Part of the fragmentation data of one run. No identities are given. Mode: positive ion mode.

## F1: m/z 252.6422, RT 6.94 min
{[102.9249, 17]|[118.9193, 76]|[136.9310, 100]|[138.9265, 11]|[140.9230, 12]|[149.1304, 13]|[154.9413, 91]|[166.0195, 11]|[172.9497, 41]|[174.9456, 26]|[175.9498, 31]|[176.9561, 12]|[180.9547, 19]|[190.9627, 15]|[192.9576, 40]|[198.9706, 12]|[203.0562, 11]|[210.9673, 17]|[211.9825, 15]|[213.9697, 12]|[230.9329, 13]|[237.1615, 11]}

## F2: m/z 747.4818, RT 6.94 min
{[371.2181, 30]|[372.2213, 9]|[373.2339, 59]|[374.2349, 11]|[397.2332, 100]|[398.2377, 25]|[399.2477, 35]|[400.2505, 6]}

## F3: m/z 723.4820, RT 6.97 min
{[184.0738, 6]|[371.2189, 51]|[372.2231, 17]|[373.2346, 100]|[374.2382, 30]|[375.2428, 7]}

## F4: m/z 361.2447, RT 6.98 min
{[102.9511, 38]|[104.0629, 18]|[104.9690, 92]|[105.0685, 27]|[107.0864, 17]|[115.0574, 18]|[117.0695, 47]|[118.9168, 19]|[119.0875, 19]|[122.9773, 100]|[129.0717, 23]|[140.0056, 18]|[141.0709, 18]|[143.0860, 19]|[147.0746, 25]|[147.1229, 22]|[154.0805, 27]|[163.1427, 17]|[171.1152, 28]|[178.0675, 20]|[205.0496, 23]|[361.2463, 58]}

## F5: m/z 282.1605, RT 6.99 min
{[107.0473, 50]|[112.9897, 54]|[117.0706, 56]|[125.0955, 46]|[131.0021, 100]|[135.0857, 40]|[136.9285, 80]|[154.9414, 62]|[174.0643, 57]|[179.1074, 42]|[184.9444, 38]|[192.9536, 62]|[195.1157, 43]|[196.9328, 35]|[203.1816, 72]|[210.9642, 47]|[213.0020, 34]|[215.9602, 38]|[223.0928, 38]|[227.0577, 36]|[235.1992, 50]|[252.9304, 51]}

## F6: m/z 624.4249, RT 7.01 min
{[184.0724, 100]|[185.0764, 10]|[186.0812, 8]|[199.0386, 5]|[222.0862, 5]|[238.0852, 6]|[249.1603, 4]|[263.0889, 4]|[294.3068, 5]|[323.2044, 5]|[340.3673, 4]|[343.2003, 5]|[355.2216, 6]|[399.2524, 8]|[432.6552, 5]|[433.7488, 4]|[435.3086, 4]|[445.3377, 5]|[461.2404, 4]|[521.1128, 4]|[536.4061, 5]|[569.3177, 14]}

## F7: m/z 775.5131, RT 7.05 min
{[133.0784, 7]|[184.0738, 12]|[315.2289, 7]|[331.2753, 9]|[355.2181, 10]|[394.2378, 8]|[395.2193, 8]|[397.2240, 9]|[398.2360, 11]|[399.2496, 100]|[400.2608, 28]|[401.2313, 9]|[401.2582, 12]|[402.2719, 7]|[403.2706, 8]|[405.2259, 10]|[406.2243, 7]|[415.2530, 11]|[443.7695, 9]|[447.2887, 7]|[513.2285, 8]|[683.2285, 7]}

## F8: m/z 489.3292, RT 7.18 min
{[104.9693, 8]|[122.9828, 8]|[129.0478, 8]|[130.0740, 7]|[149.1304, 8]|[153.0024, 9]|[181.1608, 8]|[213.0623, 7]|[233.0820, 7]|[240.0978, 7]|[269.7699, 10]|[331.1804, 8]|[333.1703, 8]|[349.2796, 10]|[386.2026, 8]|[387.2906, 9]|[445.3000, 7]|[471.3151, 20]|[472.3246, 8]|[473.3242, 8]|[474.3221, 7]|[489.3248, 100]}

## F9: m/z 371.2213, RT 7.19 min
{[93.0670, 13]|[105.0685, 16]|[112.1133, 9]|[117.0680, 16]|[119.0468, 10]|[133.0970, 9]|[137.0982, 10]|[143.0853, 10]|[160.0634, 10]|[161.0847, 9]|[161.1024, 9]|[169.1001, 21]|[170.1002, 9]|[181.0967, 9]|[183.1190, 11]|[196.1356, 11]|[223.0744, 11]|[245.1145, 100]|[246.1161, 29]|[330.2444, 15]|[343.1994, 10]|[371.2165, 13]}

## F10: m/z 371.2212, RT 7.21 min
{[107.0885, 10]|[109.0635, 9]|[119.0798, 16]|[120.0283, 9]|[121.1012, 9]|[122.0932, 9]|[123.0781, 9]|[128.9849, 9]|[131.0859, 16]|[136.0821, 10]|[144.0947, 10]|[161.0988, 9]|[171.0292, 10]|[172.0614, 10]|[173.0993, 14]|[187.1131, 13]|[245.1139, 100]|[246.1165, 23]|[260.1564, 14]|[282.1943, 9]|[331.2476, 9]|[371.2225, 17]}

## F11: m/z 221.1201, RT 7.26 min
{[98.9744, 43]|[105.0014, 26]|[107.0226, 15]|[109.0639, 14]|[112.9895, 31]|[117.0693, 43]|[124.0183, 15]|[129.0724, 30]|[130.0721, 14]|[131.0010, 100]|[131.0858, 36]|[133.0380, 15]|[134.9414, 21]|[139.0078, 28]|[149.0153, 51]|[150.0411, 14]|[161.0952, 16]|[175.0213, 15]|[179.0807, 15]|[189.0428, 14]|[195.0827, 16]|[213.0833, 16]}

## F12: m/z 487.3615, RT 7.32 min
{[91.0525, 5]|[104.9693, 6]|[120.9631, 3]|[133.0966, 4]|[161.9928, 3]|[173.0259, 3]|[184.0719, 3]|[197.0663, 5]|[218.1499, 4]|[219.1681, 4]|[249.1177, 3]|[311.1395, 5]|[331.2530, 3]|[353.2035, 12]|[367.1944, 46]|[368.1974, 7]|[387.1930, 3]|[403.2814, 8]|[404.2773, 6]|[414.7739, 3]|[471.3226, 5]|[487.3575, 100]}

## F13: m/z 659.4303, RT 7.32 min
{[126.0653, 5]|[157.0612, 6]|[181.1181, 5]|[215.1562, 5]|[221.9404, 5]|[245.1102, 5]|[256.0155, 5]|[258.2878, 5]|[282.2003, 5]|[287.1160, 5]|[327.1835, 5]|[329.2066, 41]|[330.2121, 11]|[353.2067, 100]|[354.2127, 28]|[401.2435, 5]|[404.2828, 7]|[457.2772, 6]|[464.3513, 6]|[467.7759, 5]|[481.8430, 5]|[597.3699, 6]}

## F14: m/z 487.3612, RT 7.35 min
{[105.0694, 16]|[134.1043, 15]|[145.1092, 16]|[182.1106, 15]|[195.1019, 14]|[220.0708, 20]|[267.2626, 18]|[329.2498, 16]|[345.2675, 17]|[353.2064, 27]|[367.1920, 71]|[401.2678, 29]|[403.2316, 18]|[403.2841, 74]|[409.1678, 16]|[446.2644, 16]|[449.2361, 15]|[451.2410, 15]|[468.4008, 15]|[471.3086, 27]|[485.2790, 15]|[487.3570, 100]}

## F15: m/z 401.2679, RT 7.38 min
{[91.0545, 12]|[111.0811, 10]|[136.1168, 11]|[145.1029, 17]|[147.0816, 11]|[150.1287, 12]|[159.1283, 11]|[185.0768, 13]|[185.1364, 12]|[197.0945, 12]|[213.1295, 12]|[215.1447, 11]|[221.1175, 17]|[222.1177, 11]|[246.1585, 11]|[260.9785, 13]|[294.1971, 13]|[302.1108, 11]|[310.2383, 11]|[327.2379, 15]|[399.3069, 100]|[401.2695, 32]}

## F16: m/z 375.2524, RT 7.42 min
{[105.0688, 14]|[107.0816, 10]|[109.1037, 11]|[111.0937, 12]|[115.0530, 10]|[120.0893, 11]|[121.0999, 11]|[129.0690, 16]|[133.1031, 16]|[171.1176, 16]|[177.1298, 11]|[179.0779, 14]|[179.1423, 100]|[180.1421, 13]|[193.1554, 10]|[194.0582, 14]|[214.1717, 10]|[229.0892, 11]|[234.9731, 12]|[254.1565, 18]|[255.1028, 13]|[303.1149, 14]}

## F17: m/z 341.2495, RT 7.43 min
{[105.0697, 46]|[107.0871, 31]|[117.0707, 50]|[118.0746, 26]|[119.0854, 72]|[129.0698, 45]|[131.0889, 47]|[133.1014, 44]|[141.0687, 23]|[143.0837, 37]|[145.1019, 48]|[147.1176, 100]|[149.0941, 27]|[155.0837, 39]|[157.0985, 25]|[169.0967, 24]|[170.1194, 21]|[183.1160, 27]|[185.0975, 26]|[185.1304, 42]|[213.1263, 21]|[267.2084, 23]}

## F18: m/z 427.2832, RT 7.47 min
{[93.0766, 18]|[107.0863, 18]|[163.1484, 38]|[164.1491, 18]|[184.0708, 26]|[192.9535, 19]|[205.1063, 18]|[208.1472, 22]|[215.0978, 18]|[221.0520, 33]|[235.1133, 20]|[243.1813, 22]|[264.1160, 19]|[311.1397, 18]|[328.1853, 19]|[341.1770, 100]|[351.2878, 20]|[357.2323, 41]|[361.2763, 24]|[365.3270, 18]|[391.1783, 24]|[425.2807, 18]}

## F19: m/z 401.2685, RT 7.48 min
{[107.0512, 16]|[111.0412, 14]|[127.0729, 15]|[129.0570, 14]|[132.0106, 15]|[145.1187, 16]|[149.0552, 21]|[174.1322, 15]|[186.9631, 14]|[201.1777, 14]|[214.0543, 15]|[221.1149, 72]|[222.1203, 15]|[227.1442, 16]|[237.1254, 14]|[253.1389, 16]|[255.0842, 14]|[277.1463, 15]|[341.1752, 57]|[342.1797, 65]|[399.3059, 73]|[401.2662, 100]}

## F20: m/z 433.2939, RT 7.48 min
{[123.1154, 10]|[163.0788, 9]|[177.1270, 15]|[257.0835, 10]|[341.1758, 11]|[347.1989, 16]|[357.2027, 17]|[358.2051, 15]|[359.0323, 9]|[361.2776, 19]|[369.2346, 44]|[383.2535, 34]|[384.2550, 9]|[385.2688, 12]|[401.2621, 34]|[402.2677, 12]|[404.2711, 9]|[415.2816, 92]|[416.2789, 9]|[417.2844, 16]|[431.3170, 16]|[433.2926, 100]}

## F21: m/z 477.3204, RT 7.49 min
{[147.0431, 10]|[198.0472, 8]|[204.1116, 21]|[205.1169, 23]|[211.0340, 8]|[217.1202, 15]|[263.1757, 10]|[277.1787, 13]|[341.1771, 29]|[345.1815, 10]|[358.2115, 33]|[359.2137, 37]|[360.2117, 15]|[383.2143, 9]|[426.2683, 9]|[440.0457, 10]|[441.2943, 44]|[442.2966, 19]|[459.3063, 100]|[460.3097, 43]|[475.3244, 22]|[477.3158, 38]}

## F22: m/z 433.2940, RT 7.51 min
{[123.9936, 8]|[229.1196, 11]|[230.1413, 9]|[235.1344, 8]|[241.0796, 8]|[289.1766, 8]|[310.0556, 9]|[339.2841, 9]|[347.1926, 11]|[361.2670, 8]|[369.2460, 16]|[383.2565, 27]|[384.2527, 20]|[385.2775, 8]|[387.1577, 8]|[401.2627, 38]|[415.2801, 100]|[415.3303, 8]|[416.2842, 25]|[416.3235, 8]|[417.2974, 11]|[433.2908, 94]}

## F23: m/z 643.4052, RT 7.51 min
{[184.0708, 5]|[197.0943, 5]|[218.1116, 5]|[293.1293, 5]|[309.1417, 5]|[311.2588, 5]|[325.2007, 11]|[333.2372, 5]|[339.2299, 8]|[341.1793, 100]|[342.1817, 21]|[343.1830, 6]|[343.2267, 5]|[359.1917, 10]|[360.2111, 6]|[389.1730, 5]|[400.1956, 5]|[493.1398, 5]|[524.6792, 5]|[640.4315, 5]|[640.5328, 5]|[641.2930, 5]}

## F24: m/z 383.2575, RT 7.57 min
{[95.0843, 41]|[96.0902, 50]|[107.0867, 57]|[117.0803, 38]|[119.0861, 55]|[121.0995, 40]|[123.1107, 43]|[133.1016, 100]|[145.0992, 59]|[147.1156, 66]|[149.1308, 40]|[153.1284, 39]|[175.1098, 41]|[187.1540, 50]|[227.0637, 48]|[243.1053, 44]|[271.2371, 40]|[324.3341, 53]|[341.1754, 39]|[342.1687, 45]|[345.2198, 39]|[353.2642, 39]}

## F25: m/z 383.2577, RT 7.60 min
{[82.0539, 43]|[91.0556, 71]|[95.0845, 70]|[105.0676, 69]|[109.1010, 64]|[121.1015, 91]|[122.0949, 61]|[131.0851, 44]|[134.0979, 71]|[135.1161, 68]|[145.1039, 45]|[159.1180, 60]|[162.1354, 80]|[178.1604, 72]|[186.1304, 55]|[191.1485, 44]|[200.1426, 60]|[214.1614, 61]|[302.2018, 51]|[363.2885, 47]|[366.3713, 56]|[383.2580, 100]}

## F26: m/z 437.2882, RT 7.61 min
{[104.1139, 11]|[147.0411, 11]|[205.1507, 11]|[223.1140, 13]|[237.0498, 12]|[243.0469, 11]|[260.9826, 11]|[266.2801, 20]|[285.0404, 11]|[289.6824, 12]|[311.0812, 11]|[331.1386, 12]|[333.1139, 13]|[333.1939, 11]|[349.1979, 31]|[350.1982, 19]|[397.2806, 11]|[403.2827, 100]|[404.2872, 35]|[417.1827, 13]|[419.2882, 13]|[421.2722, 12]}

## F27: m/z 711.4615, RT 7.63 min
{[355.2242, 65]|[356.2282, 9]|[378.3362, 7]|[379.2250, 100]|[380.2276, 36]|[381.2301, 9]|[383.2575, 9]}

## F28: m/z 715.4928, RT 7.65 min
{[184.0737, 9]|[355.2233, 100]|[356.2257, 32]|[379.2221, 19]|[380.2242, 24]|[381.2312, 7]|[383.2534, 25]|[384.2573, 12]|[713.4163, 6]}

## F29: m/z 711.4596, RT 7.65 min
{[355.2238, 90]|[356.2256, 13]|[378.3316, 28]|[379.2230, 100]|[379.3431, 10]|[380.2296, 22]|[381.2281, 6]|[383.2612, 6]}

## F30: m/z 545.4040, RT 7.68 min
{[124.9994, 10]|[151.0711, 10]|[177.1413, 8]|[184.0723, 11]|[217.0371, 7]|[221.1078, 7]|[247.1269, 7]|[274.1479, 7]|[280.8911, 8]|[281.1146, 10]|[281.2181, 10]|[283.0901, 7]|[311.1216, 8]|[323.1353, 8]|[355.2178, 8]|[399.2524, 7]|[404.3185, 8]|[405.8486, 8]|[410.9240, 7]|[420.8264, 10]|[477.3014, 7]|[545.4004, 100]}

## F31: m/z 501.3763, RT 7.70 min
{[171.0054, 3]|[172.9340, 2]|[184.0708, 2]|[233.1338, 2]|[236.0814, 4]|[275.1309, 3]|[287.1328, 3]|[305.1413, 3]|[330.0515, 2]|[353.2484, 3]|[355.2223, 3]|[359.2169, 3]|[381.1508, 3]|[383.2635, 3]|[393.2826, 3]|[409.2035, 2]|[445.2709, 3]|[450.9117, 2]|[485.3496, 3]|[498.8484, 3]|[499.2970, 2]|[501.3733, 100]}

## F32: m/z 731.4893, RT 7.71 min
{[104.1025, 6]|[125.0596, 6]|[139.0344, 5]|[169.0979, 6]|[184.0717, 42]|[185.0746, 10]|[192.1111, 6]|[273.1428, 17]|[274.1613, 5]|[341.1672, 7]|[355.2229, 100]|[356.2260, 16]|[357.1505, 7]|[369.2053, 6]|[395.2188, 10]|[398.2473, 6]|[399.2483, 30]|[400.2116, 5]|[400.2527, 11]|[403.2807, 6]|[432.1658, 6]|[453.2898, 6]}

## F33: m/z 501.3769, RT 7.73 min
{[95.0862, 27]|[101.0552, 21]|[147.0384, 22]|[194.9382, 27]|[214.8853, 19]|[227.1176, 23]|[236.9941, 24]|[267.1393, 19]|[299.1956, 23]|[300.9190, 23]|[313.1056, 22]|[317.0833, 28]|[371.6998, 20]|[384.1844, 21]|[422.2210, 20]|[432.2827, 20]|[451.2297, 24]|[453.2368, 21]|[463.1185, 25]|[471.3108, 90]|[472.3069, 41]|[501.3739, 100]}

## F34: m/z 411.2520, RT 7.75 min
{[91.0526, 62]|[95.0862, 79]|[98.9793, 75]|[119.0861, 61]|[146.9828, 76]|[150.1337, 58]|[154.9933, 55]|[177.0253, 79]|[177.0835, 67]|[184.0793, 59]|[184.1225, 74]|[190.1415, 79]|[237.0430, 66]|[261.9151, 59]|[277.2548, 66]|[287.1233, 60]|[311.1541, 75]|[358.8707, 81]|[371.2509, 66]|[390.4194, 56]|[409.3016, 59]|[411.2556, 100]}

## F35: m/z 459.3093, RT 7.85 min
{[130.9999, 10]|[133.9778, 16]|[147.0445, 15]|[161.0070, 10]|[193.0286, 10]|[197.0223, 10]|[258.0456, 13]|[267.0583, 10]|[311.1791, 11]|[343.1888, 14]|[349.2154, 13]|[361.2010, 16]|[395.2558, 10]|[409.2689, 22]|[411.2740, 14]|[417.2310, 13]|[426.2792, 11]|[427.2778, 12]|[441.2947, 46]|[442.2950, 15]|[457.3472, 100]|[459.3060, 53]}

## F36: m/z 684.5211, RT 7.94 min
{[121.0726, 7]|[144.1008, 12]|[145.1023, 7]|[189.1328, 8]|[195.1686, 7]|[226.1736, 7]|[235.1714, 7]|[262.9142, 8]|[297.2059, 25]|[298.1989, 12]|[301.2639, 8]|[319.1985, 12]|[323.1415, 8]|[325.2085, 12]|[422.1919, 8]|[445.2882, 8]|[627.3976, 11]|[628.4121, 8]|[682.3596, 11]|[682.5192, 8]|[682.5563, 10]|[684.5201, 100]}

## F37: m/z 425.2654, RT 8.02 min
{[93.0692, 12]|[98.9766, 18]|[107.9657, 13]|[137.1313, 13]|[151.0791, 16]|[163.1453, 15]|[167.1452, 12]|[169.0209, 15]|[177.0335, 12]|[179.1459, 21]|[240.0433, 12]|[246.9278, 12]|[294.2080, 12]|[305.3336, 12]|[308.8279, 12]|[363.2933, 42]|[375.1807, 13]|[387.2531, 12]|[393.1103, 12]|[393.2371, 100]|[395.2491, 23]|[406.4158, 12]}

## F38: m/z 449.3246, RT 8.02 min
{[115.0533, 19]|[115.9880, 23]|[123.1202, 20]|[147.0410, 18]|[150.0340, 15]|[159.1136, 17]|[185.0718, 17]|[233.1042, 17]|[238.0863, 17]|[323.2047, 17]|[361.2379, 22]|[363.2875, 27]|[367.1751, 18]|[369.2066, 17]|[373.2596, 17]|[385.2677, 18]|[390.2391, 16]|[415.2537, 16]|[429.2197, 16]|[431.2541, 35]|[431.3130, 100]|[431.3733, 16]}

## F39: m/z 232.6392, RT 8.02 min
{[97.9880, 13]|[117.0712, 13]|[123.0805, 50]|[136.0846, 12]|[165.9791, 12]|[171.0320, 14]|[171.1257, 12]|[175.0867, 27]|[175.1453, 12]|[179.0756, 16]|[179.1414, 67]|[181.1589, 15]|[184.0910, 28]|[185.0474, 13]|[185.8903, 16]|[193.0971, 100]|[194.1112, 15]|[195.0940, 16]|[203.1242, 18]|[209.0847, 22]|[210.1277, 16]|[229.0173, 13]}

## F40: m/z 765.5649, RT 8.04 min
{[184.0746, 17]|[288.9238, 4]|[381.1832, 4]|[382.2369, 4]|[383.2553, 27]|[384.2673, 8]|[385.2677, 24]|[386.2723, 6]|[387.2791, 5]|[403.2807, 100]|[404.2883, 36]|[405.2881, 6]|[425.2631, 6]|[762.5360, 7]}

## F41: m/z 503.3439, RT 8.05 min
{[99.1062, 12]|[122.9767, 9]|[123.1003, 9]|[123.9430, 8]|[147.0361, 7]|[179.1475, 8]|[191.1777, 8]|[195.1829, 9]|[233.0343, 9]|[277.1094, 8]|[283.0444, 10]|[349.2177, 8]|[363.2815, 10]|[385.2724, 11]|[403.2764, 10]|[447.2415, 9]|[448.2969, 9]|[471.3205, 12]|[472.3154, 22]|[485.3282, 10]|[501.3518, 16]|[503.3417, 100]}

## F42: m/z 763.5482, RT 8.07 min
{[184.0725, 14]|[363.3063, 4]|[381.2413, 4]|[383.2541, 57]|[384.2598, 16]|[385.2718, 13]|[386.2689, 5]|[403.2801, 100]|[404.2848, 23]}

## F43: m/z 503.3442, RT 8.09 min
{[104.9674, 11]|[122.9743, 8]|[139.1121, 10]|[184.0684, 8]|[247.9854, 8]|[264.1614, 9]|[288.8895, 10]|[293.2387, 10]|[299.1125, 7]|[303.1079, 8]|[327.2884, 7]|[368.9994, 7]|[385.2693, 9]|[391.1588, 7]|[405.2363, 10]|[417.1895, 10]|[417.2302, 10]|[471.3154, 11]|[472.3329, 9]|[473.3139, 7]|[487.3329, 7]|[503.3425, 100]}

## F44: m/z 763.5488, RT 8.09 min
{[183.1676, 14]|[184.0715, 46]|[213.1608, 12]|[225.1632, 11]|[340.2751, 12]|[375.8625, 11]|[383.1783, 13]|[383.2534, 48]|[385.2752, 31]|[389.2757, 14]|[403.2774, 100]|[404.2882, 23]|[405.2908, 16]|[416.9050, 9]|[419.2774, 13]|[431.3104, 11]|[442.2489, 9]|[462.3347, 11]|[465.3564, 10]|[492.8533, 10]|[760.4667, 11]|[761.4676, 15]}

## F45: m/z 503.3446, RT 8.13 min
{[104.9654, 14]|[122.0974, 9]|[122.9813, 11]|[144.0945, 10]|[167.1422, 11]|[181.0326, 10]|[229.1131, 9]|[236.1031, 13]|[248.9389, 8]|[298.8955, 8]|[326.1191, 11]|[349.3322, 8]|[404.2832, 8]|[445.2176, 15]|[445.3385, 10]|[455.3263, 9]|[473.3453, 8]|[485.3380, 11]|[501.3174, 18]|[501.3544, 10]|[501.3859, 16]|[503.3454, 100]}

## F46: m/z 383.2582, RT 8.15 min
{[105.0674, 13]|[121.0639, 18]|[131.0840, 14]|[132.0496, 17]|[135.0832, 17]|[139.0581, 17]|[140.0054, 13]|[140.9560, 14]|[184.1143, 12]|[187.2273, 14]|[193.1001, 17]|[199.1422, 12]|[241.1603, 13]|[242.2828, 22]|[265.0646, 15]|[278.1932, 14]|[321.2891, 14]|[324.9272, 12]|[338.1931, 12]|[352.0866, 12]|[363.2267, 16]|[383.2569, 100]}

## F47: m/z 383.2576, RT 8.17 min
{[123.1156, 24]|[124.0447, 18]|[127.1067, 18]|[145.0997, 27]|[149.1331, 19]|[158.1959, 18]|[161.1405, 21]|[166.0608, 27]|[180.0246, 21]|[184.0736, 24]|[193.0808, 22]|[207.2008, 22]|[211.0688, 20]|[237.1165, 22]|[260.1465, 21]|[270.3166, 21]|[273.1440, 22]|[274.1617, 20]|[340.3596, 20]|[363.2191, 20]|[379.2151, 18]|[383.2570, 100]}

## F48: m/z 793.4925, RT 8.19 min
{[111.1168, 14]|[142.0735, 15]|[151.1155, 17]|[171.1187, 14]|[173.1306, 21]|[184.0718, 100]|[185.0782, 23]|[210.1302, 14]|[331.2277, 21]|[357.2429, 17]|[383.2552, 43]|[384.2604, 20]|[431.1813, 16]|[431.3135, 15]|[432.3154, 34]|[433.2931, 53]|[434.2858, 19]|[493.2778, 16]|[605.2422, 18]|[629.3955, 20]|[631.4332, 54]|[632.4469, 17]}

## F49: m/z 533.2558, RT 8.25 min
{[119.0838, 5]|[123.1113, 6]|[123.1264, 5]|[201.0762, 5]|[237.1318, 5]|[262.9232, 8]|[263.1854, 5]|[265.0225, 7]|[272.9175, 5]|[304.2663, 5]|[313.0982, 5]|[317.2070, 6]|[408.2585, 5]|[489.2519, 6]|[490.2809, 5]|[500.1924, 7]|[503.2121, 5]|[505.2564, 7]|[515.2433, 88]|[516.2493, 37]|[517.2496, 6]|[533.2525, 100]}

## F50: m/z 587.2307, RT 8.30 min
{[91.0543, 2]|[279.1130, 2]|[287.2373, 2]|[301.2117, 2]|[372.1172, 2]|[481.1986, 3]|[482.2012, 3]|[483.2117, 5]|[483.2743, 2]|[485.2169, 3]|[501.2470, 2]|[511.2114, 8]|[527.2040, 4]|[528.2119, 5]|[529.1972, 2]|[540.2231, 2]|[543.2371, 6]|[544.2317, 4]|[545.2645, 2]|[560.2302, 3]|[584.8911, 2]|[587.2272, 100]}

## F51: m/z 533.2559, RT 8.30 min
{[164.1044, 11]|[205.1972, 9]|[212.0700, 10]|[243.9649, 13]|[293.1224, 10]|[295.2079, 11]|[404.7991, 12]|[414.2430, 13]|[419.2359, 12]|[451.0172, 9]|[471.1996, 10]|[473.3230, 11]|[477.2625, 10]|[489.2603, 18]|[506.2620, 9]|[515.2361, 68]|[516.2524, 35]|[516.3250, 10]|[517.2451, 22]|[518.2078, 9]|[531.3824, 12]|[533.2537, 100]}

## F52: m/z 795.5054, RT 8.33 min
{[135.1225, 11]|[147.1158, 8]|[162.1399, 9]|[174.0982, 9]|[184.0730, 100]|[185.0768, 8]|[242.1688, 9]|[265.1982, 15]|[285.2298, 9]|[325.2070, 8]|[333.2408, 18]|[335.2659, 9]|[357.2433, 12]|[389.2340, 9]|[403.3195, 8]|[429.3001, 15]|[495.2870, 12]|[504.3759, 8]|[633.4500, 16]|[634.4429, 19]|[792.5760, 13]|[793.5464, 12]}

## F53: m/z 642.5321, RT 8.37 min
{[137.1356, 6]|[150.1237, 5]|[155.1441, 5]|[204.1268, 5]|[213.0711, 6]|[215.1591, 6]|[268.2718, 6]|[281.1669, 8]|[281.1949, 6]|[282.1719, 7]|[285.2914, 7]|[285.3382, 6]|[299.1891, 5]|[365.2163, 6]|[372.2286, 6]|[376.2788, 6]|[378.2076, 6]|[392.3123, 5]|[401.2873, 6]|[615.1865, 9]|[640.5141, 17]|[642.5261, 100]}

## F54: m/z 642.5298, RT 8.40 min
{[105.0672, 13]|[117.0767, 14]|[125.0929, 15]|[143.0831, 13]|[144.1014, 16]|[145.0531, 15]|[155.1416, 14]|[198.0816, 13]|[216.9228, 13]|[233.1549, 13]|[278.0765, 17]|[299.1790, 13]|[301.9304, 12]|[335.8724, 14]|[342.1823, 13]|[358.2668, 16]|[400.1755, 13]|[403.2868, 15]|[427.7542, 16]|[508.1767, 15]|[639.4041, 14]|[642.5275, 100]}

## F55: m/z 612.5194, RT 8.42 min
{[95.0930, 4]|[97.0642, 5]|[107.9697, 3]|[111.0812, 4]|[121.1015, 4]|[133.1023, 4]|[145.0997, 4]|[147.1156, 3]|[176.1605, 4]|[195.1723, 17]|[200.9523, 4]|[239.2354, 6]|[261.1427, 4]|[267.1607, 5]|[285.2111, 4]|[297.2071, 27]|[298.2065, 7]|[327.2208, 4]|[350.8780, 3]|[359.3082, 3]|[610.5005, 8]|[612.5186, 100]}

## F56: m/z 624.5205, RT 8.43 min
{[132.9913, 12]|[145.0987, 15]|[150.1289, 12]|[159.1184, 15]|[165.1647, 31]|[184.0721, 16]|[207.1684, 19]|[207.9034, 13]|[223.1967, 12]|[247.2434, 16]|[253.1361, 13]|[310.2071, 13]|[349.2062, 13]|[359.1460, 12]|[369.2886, 15]|[371.2778, 14]|[379.3743, 13]|[621.3970, 21]|[622.0717, 13]|[622.3924, 17]|[622.5223, 16]|[624.5164, 100]}

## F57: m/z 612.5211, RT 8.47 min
{[109.0974, 2]|[123.1199, 2]|[131.0862, 2]|[139.1096, 4]|[161.1000, 2]|[177.1641, 9]|[181.0995, 2]|[193.1941, 2]|[195.1731, 12]|[196.1262, 2]|[227.1263, 4]|[239.2353, 6]|[240.2459, 2]|[251.1008, 2]|[257.2512, 3]|[297.2061, 23]|[298.2094, 7]|[431.2730, 3]|[435.7730, 2]|[496.6777, 2]|[610.4937, 4]|[612.5175, 100]}

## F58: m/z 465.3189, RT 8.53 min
{[137.0621, 13]|[147.0375, 15]|[177.0943, 25]|[179.0675, 13]|[181.0892, 13]|[194.9383, 14]|[294.3230, 36]|[332.1923, 21]|[332.1982, 18]|[357.0900, 13]|[357.2517, 13]|[400.2589, 30]|[401.2660, 17]|[402.2658, 15]|[415.2782, 43]|[417.3000, 23]|[433.2938, 40]|[434.3036, 21]|[447.3066, 100]|[447.3492, 19]|[448.3065, 17]|[465.3221, 34]}

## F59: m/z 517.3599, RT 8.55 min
{[104.9676, 11]|[107.9633, 7]|[115.0767, 8]|[120.9831, 12]|[122.1065, 9]|[122.9767, 8]|[137.0544, 9]|[149.1358, 8]|[168.0829, 9]|[247.9670, 9]|[267.1149, 8]|[340.1839, 8]|[399.3056, 9]|[421.2731, 9]|[431.1458, 10]|[435.1842, 8]|[439.3582, 9]|[445.2974, 7]|[447.2934, 8]|[485.3280, 13]|[515.3468, 10]|[517.3597, 100]}

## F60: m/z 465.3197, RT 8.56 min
{[99.0883, 18]|[125.1356, 23]|[140.0763, 28]|[149.0653, 18]|[151.0738, 20]|[165.0573, 18]|[166.0585, 20]|[175.1057, 19]|[177.0934, 24]|[179.0702, 22]|[251.1675, 23]|[258.0775, 20]|[307.1514, 19]|[332.1948, 19]|[357.2053, 19]|[400.2579, 36]|[415.2813, 100]|[416.2964, 18]|[417.2916, 26]|[444.3321, 19]|[447.3083, 94]|[465.3168, 45]}

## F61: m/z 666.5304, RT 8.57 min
{[121.1057, 13]|[135.1181, 14]|[145.0495, 12]|[163.1526, 14]|[179.1405, 14]|[201.1669, 11]|[285.2786, 12]|[289.2283, 11]|[306.2452, 11]|[323.1786, 11]|[342.1804, 11]|[393.2917, 11]|[410.2803, 12]|[410.4642, 15]|[412.4842, 11]|[483.2478, 10]|[483.3090, 11]|[490.3654, 11]|[529.4004, 11]|[652.3541, 12]|[664.5513, 32]|[666.5308, 100]}

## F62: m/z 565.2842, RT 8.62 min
{[104.1068, 14]|[134.9468, 9]|[158.9573, 17]|[184.0792, 9]|[219.0300, 9]|[231.0483, 9]|[259.1525, 12]|[290.3323, 9]|[296.9035, 12]|[421.2750, 9]|[425.3343, 9]|[431.3105, 11]|[453.2948, 20]|[464.3537, 10]|[479.2524, 9]|[479.3221, 10]|[489.3649, 12]|[505.2526, 12]|[515.2638, 19]|[547.2798, 12]|[562.3758, 15]|[565.2766, 100]}

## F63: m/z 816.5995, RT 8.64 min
{[104.1089, 23]|[184.0742, 79]|[224.0956, 23]|[289.1469, 25]|[335.2646, 25]|[348.8865, 21]|[385.2540, 26]|[405.1938, 26]|[409.2850, 23]|[410.2478, 40]|[410.4813, 23]|[413.3130, 25]|[522.8405, 23]|[703.3977, 23]|[753.4625, 22]|[757.5146, 32]|[759.4268, 22]|[761.4644, 42]|[762.4758, 47]|[813.5414, 21]|[814.5624, 29]|[816.5972, 100]}

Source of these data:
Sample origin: Acropora yongei
MS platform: maXis
Method: C18 UPLC, positive ESI, maXis Q-TOF
Material: coral tissue extract
Extract: 70% methanol
Study: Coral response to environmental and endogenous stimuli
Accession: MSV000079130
